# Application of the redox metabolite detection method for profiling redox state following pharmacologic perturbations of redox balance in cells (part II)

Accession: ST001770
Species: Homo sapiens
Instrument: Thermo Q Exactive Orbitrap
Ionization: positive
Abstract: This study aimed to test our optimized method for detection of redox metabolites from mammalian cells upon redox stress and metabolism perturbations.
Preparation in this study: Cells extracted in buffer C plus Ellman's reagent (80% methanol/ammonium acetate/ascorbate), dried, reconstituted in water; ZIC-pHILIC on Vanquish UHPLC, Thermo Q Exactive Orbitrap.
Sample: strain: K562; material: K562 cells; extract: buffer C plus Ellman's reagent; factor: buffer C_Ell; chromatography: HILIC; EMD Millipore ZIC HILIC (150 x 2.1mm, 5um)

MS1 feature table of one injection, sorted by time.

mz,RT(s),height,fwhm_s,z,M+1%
214.090,661,9.6e5,48,-,-
546.998,661,7.6e5,15,1,24
643.925,661,2.4e5,22,-,-
586.975,661,2.0e5,15,-,-
553.060,661,1.3e5,22,-,-
186.016,661,1.1e5,13,-,-
223.063,661,7.1e4,9,-,-
560.924,661,6.3e4,11,-,-
131.162,661,5.6e4,15,-,-
545.949,663,5.5e5,13,1,13
551.951,663,2.4e5,22,-,-
184.082,663,2.2e5,17,-,-
567.969,663,1.4e5,19,-,-
491.089,663,8.5e4,19,-,-
431.383,663,7.9e4,98,-,-
525.029,663,7.0e4,9,-,-
126.999,663,6.6e4,13,-,-
310.309,663,5.9e4,17,-,-
129.066,663,5.1e4,52,-,-
211.169,663,4.6e4,19,-,-
912.003,665,3.4e5,15,1,31
274.014,665,3.3e5,13,-,-
567.061,665,3.2e5,15,1,27
262.050,665,3.0e5,39,-,-
298.114,665,2.4e5,13,-,-
97.991,665,1.8e5,35,-,-
97.028,665,1.7e5,15,-,-
349.073,665,1.4e5,24,-,-
274.971,665,1.1e5,11,-,-
213.094,665,1.0e5,52,-,-
266.088,665,9.3e4,35,-,-
158.027,665,8.7e4,11,-,-
139.018,665,7.5e4,19,-,-
410.025,665,6.6e4,9,-,-
119.035,665,6.2e4,13,-,-
933.974,665,5.9e4,9,-,-
250.093,665,5.8e4,26,-,-
488.358,665,5.4e4,9,-,-
176.037,668,7.9e5,11,-,-
226.055,668,2.5e5,22,-,-
737.992,668,2.1e5,15,-,-
809.009,668,1.2e5,11,-,-
281.098,668,1.0e5,26,-,-
254.086,668,9.3e4,24,-,-
319.112,668,8.3e4,13,-,-
292.981,668,7.1e4,9,-,-
307.032,668,7.0e4,13,-,-
589.043,670,5.3e5,17,1,18
366.096,670,1.4e5,9,-,-
219.174,670,1.3e5,229,-,-
313.111,670,1.1e5,9,-,-
399.346,670,6.8e4,115,-,-
284.098,670,6.3e4,33,-,-
193.133,670,5.0e4,20,-,-
303.047,672,9.9e5,17,1,9
300.107,672,6.2e5,13,1,20
191.066,672,5.6e5,13,-,-
188.175,672,5.1e5,67,1,12
744.081,672,4.3e5,15,1,30
538.083,672,2.4e5,13,-,-
364.064,672,1.9e5,11,-,-
372.544,672,1.8e5,13,-,-
282.096,672,1.4e5,13,-,-
426.990,672,1.4e5,15,-,-
649.928,672,1.4e5,46,-,-
611.024,672,1.1e5,9,-,-
610.182,672,8.8e4,185,-,-
434.334,672,6.1e4,13,-,-
233.124,674,2.2e5,20,-,-
343.039,674,1.8e5,15,-,-
134.045,674,1.0e5,17,-,-
321.057,674,8.6e4,9,-,-
334.123,674,7.7e4,9,-,-
130.086,674,6.4e4,20,-,-
400.243,674,5.9e4,13,-,-
215.094,674,5.8e4,13,-,-
250.188,674,5.6e4,15,-,-
344.227,674,5.2e4,15,-,-
150.026,674,4.8e4,28,-,-
152.057,674,4.6e4,9,-,-
768.030,676,1.9e5,11,-,-
450.018,676,6.3e4,37,-,-
169.122,676,5.4e4,133,-,-
158.081,676,5.3e4,11,-,-
139.112,676,4.6e4,50,-,-
237.107,676,4.5e4,9,-,-
261.036,678,9.9e5,13,1,6
127.039,678,9.6e5,13,1,7
427.094,678,9.1e5,13,1,13
631.169,678,8.0e5,11,-,-
207.005,678,6.4e5,11,-,-
408.160,678,4.9e5,13,1,17
278.063,678,4.3e5,13,-,-
287.087,678,3.6e5,11,-,-
333.057,678,2.4e5,20,-,-
521.066,678,2.2e5,9,-,-
543.048,678,1.9e5,11,-,-
587.109,678,1.8e5,11,-,-
790.005,678,1.7e5,13,-,-
177.050,678,1.5e5,13,-,-
269.076,678,1.2e5,11,-,-
488.163,678,1.1e5,11,-,-
475.202,678,1.0e5,11,-,-
109.028,678,8.8e4,9,-,-
538.164,678,8.5e4,17,-,-
463.146,678,7.6e4,30,-,-
125.036,678,7.2e4,218,-,-
150.112,678,6.7e4,161,-,-
811.986,678,5.7e4,9,-,-
374.062,678,5.0e4,26,-,-
243.026,681,8.9e5,13,-,-
343.053,681,3.2e5,11,-,-
98.984,681,2.5e5,15,-,-
378.186,681,2.0e5,11,-,-
158.044,681,1.6e5,11,-,-
402.976,681,1.3e5,11,-,-
305.000,681,1.1e5,13,-,-
260.052,681,1.0e5,11,-,-
617.696,681,9.4e4,26,-,-
414.005,681,8.7e4,22,-,-
449.076,681,8.3e4,11,-,-
362.118,681,7.9e4,9,-,-
298.992,681,7.0e4,11,-,-
88.039,681,6.8e4,13,-,-
887.977,681,6.6e4,9,-,-
372.066,681,5.5e4,28,-,-
113.107,681,4.7e4,20,-,-
484.276,683,8.2e5,13,1,25
140.994,683,4.6e5,17,-,-
370.073,683,4.3e5,13,-,-
190.107,683,3.7e5,172,-,-
391.043,683,1.3e5,15,-,-
706.511,683,1.2e5,11,-,-
257.153,683,9.7e4,57,-,-
706.368,683,9.6e4,28,-,-
490.993,683,8.4e4,9,-,-
373.050,683,8.2e4,17,-,-
220.133,683,8.2e4,102,-,-
448.362,683,7.7e4,85,-,-
351.068,683,6.9e4,17,-,-
154.086,683,6.5e4,124,-,-
219.195,683,6.1e4,44,-,-
120.055,683,6.0e4,135,-,-
290.123,683,5.3e4,11,-,-
746.097,685,4.0e5,24,1,20
243.073,685,2.3e5,22,-,-
706.225,685,1.9e5,24,-,-
204.026,685,8.4e4,15,-,-
262.138,685,7.5e4,15,-,-
90.091,685,7.0e4,135,-,-
715.964,685,6.3e4,13,-,-
252.997,685,4.6e4,9,-,-
442.146,687,5.6e5,13,1,20
208.982,687,4.6e5,20,-,-
295.093,687,1.7e5,13,-,-
290.145,687,1.7e5,13,-,-
204.147,687,1.1e5,17,-,-
172.169,687,7.2e4,105,-,-
617.947,689,3.1e5,26,-,-
304.161,689,2.9e5,13,-,-
618.072,689,2.6e5,46,-,-
230.963,689,1.9e5,22,-,-
231.011,689,1.8e5,35,-,-
263.087,689,1.4e5,22,-,-
529.988,689,1.0e5,17,-,-
336.139,689,7.9e4,9,-,-
276.155,689,6.9e4,11,-,-
291.082,689,6.8e4,11,-,-
147.113,689,6.0e4,11,-,-
265.055,689,5.5e4,17,-,-
328.940,689,5.3e4,15,-,-
368.063,689,5.0e4,15,-,-
350.922,689,5.0e4,11,-,-
611.183,689,5.0e4,37,-,-
618.197,691,2.4e5,31,-,-
645.130,691,2.2e5,15,1,31
404.024,691,2.0e5,22,-,-
323.068,691,1.5e5,11,-,-
705.939,691,1.2e5,35,-,-
252.992,691,1.0e5,20,-,-
464.127,691,1.0e5,13,-,-
181.008,691,8.9e4,22,-,-
372.951,691,6.3e4,17,-,-
380.857,691,5.6e4,15,-,-
200.184,691,5.5e4,13,-,-
153.091,691,5.4e4,22,-,-
160.017,691,5.1e4,13,-,-
261.242,691,4.8e4,31,-,-
211.169,691,4.8e4,35,-,-
177.113,691,4.6e4,52,-,-
617.821,694,2.6e5,28,-,-
706.081,694,1.5e5,37,-,-
206.055,694,1.1e5,46,-,-
618.448,694,1.1e5,9,-,-
177.957,694,5.4e4,46,-,-
172.097,694,5.3e4,31,-,-
209.153,694,5.2e4,11,-,-
177.148,694,5.1e4,11,-,-
426.006,694,4.7e4,13,-,-
340.080,696,2.5e5,11,-,-
